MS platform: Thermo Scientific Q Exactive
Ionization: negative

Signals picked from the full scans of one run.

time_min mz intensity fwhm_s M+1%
1.24 134.047 2.0e6 19 5
1.25 130.087 1.9e6 18 7
1.25 116.071 8.8e5 19 6
1.36 75.008 1.0e6 38 3
1.95 298.943 2.9e6 12 4
2.01 265.148 4.6e6 10 12
2.01 473.282 1.4e6 13 31
2.04 339.199 1.2e6 9 21
2.05 325.184 2.8e6 8 19
2.05 311.168 2.7e6 8 18
2.08 297.153 1.1e6 8 17
2.11 300.637 1.1e6 6 31
2.12 865.501 2.1e6 6 52
2.12 172.991 9.3e5 15 -
2.12 292.622 2.7e6 6 32
2.12 291.614 1.0e6 5 31
2.13 293.630 1.6e6 6 32
2.14 286.622 1.9e6 5 32
2.16 279.614 9.4e6 6 31
2.16 278.606 1.3e6 7 30
2.16 314.975 1.1e6 20 -
2.17 280.622 2.0e6 5 37
2.19 248.080 1.0e6 5 27
2.29 592.225 1.5e6 9 -
2.29 515.304 9.4e5 7 -
2.29 295.609 8.8e6 9 31
2.33 327.233 9.3e7 5 24
2.33 365.342 1.0e6 5 27
2.33 248.023 8.0e6 7 9
2.35 355.264 9.1e5 5 -
2.35 331.264 9.6e6 5 25
2.35 322.184 2.5e6 5 18
2.35 294.601 9.0e5 9 43
2.36 631.472 1.7e6 3 46
2.36 320.169 1.3e6 5 -
2.36 310.283 1.1e6 5 13
2.36 286.603 2.3e6 6 31
2.37 303.232 1.3e8 5 22
2.37 153.981 2.0e6 15 -
2.38 329.248 3.6e7 5 24
2.38 305.248 1.5e7 5 21
2.38 287.611 8.6e6 6 30
2.38 307.264 7.6e6 6 24
2.38 309.279 5.4e6 5 -
2.38 607.472 1.7e6 4 44
2.38 295.264 1.1e6 5 -
2.38 587.504 1.0e6 4 45
2.38 283.264 1.2e8 6 20
2.38 301.217 2.6e7 5 22
2.38 297.280 1.6e6 5 23
2.38 609.488 9.1e5 3 -
2.39 235.170 1.8e6 5 -
2.40 565.519 1.1e6 4 46
2.40 281.248 1.1e8 6 20
2.40 269.248 5.1e6 5 16
2.40 285.270 2.4e6 6 -
2.40 563.504 1.7e6 4 44
2.40 561.488 1.4e6 4 39
2.40 585.488 1.4e6 4 39
2.40 583.472 1.3e6 4 49
2.41 279.233 1.4e8 5 20
2.41 447.133 3.5e6 5 24
2.41 282.153 3.0e6 5 18
2.42 288.619 6.3e6 7 33
2.42 277.217 3.4e6 5 20
2.42 559.472 1.6e6 4 40
2.42 511.472 2.3e6 4 37
2.42 315.253 2.0e6 5 17
2.42 537.488 1.9e6 4 31
2.42 539.504 1.8e6 4 -
2.43 255.233 2.4e8 5 18
2.43 253.217 6.7e6 5 17
2.43 535.472 2.5e6 4 38
2.43 267.232 1.3e6 5 -
2.43 280.137 1.2e6 5 -
2.43 233.154 8.7e5 6 22
2.44 241.217 3.5e6 5 15
2.45 388.155 5.0e6 8 27
2.45 341.169 1.1e6 7 -
2.45 293.175 6.5e6 4 -
2.45 299.201 1.5e6 5 23
2.47 227.201 7.1e6 5 16
2.47 195.139 1.6e6 5 12
2.47 294.179 1.1e6 4 11
2.47 297.243 2.4e6 6 21
2.47 328.162 1.2e6 13 -
2.48 129.055 1.4e6 5 -
2.48 83.025 1.0e6 4 -
2.49 253.123 3.9e6 5 18
2.49 242.122 3.6e6 5 12
2.49 213.186 1.0e6 5 15
2.49 244.137 2.6e6 5 15
2.51 199.170 2.7e6 5 12
2.53 269.212 1.4e6 6 17
2.54 296.617 5.1e6 7 3
2.55 297.118 1.5e6 6 -
2.57 695.311 2.0e6 7 -
2.57 299.259 1.2e6 8 21
2.61 171.139 3.0e6 5 10
2.61 461.249 1.6e6 6 20
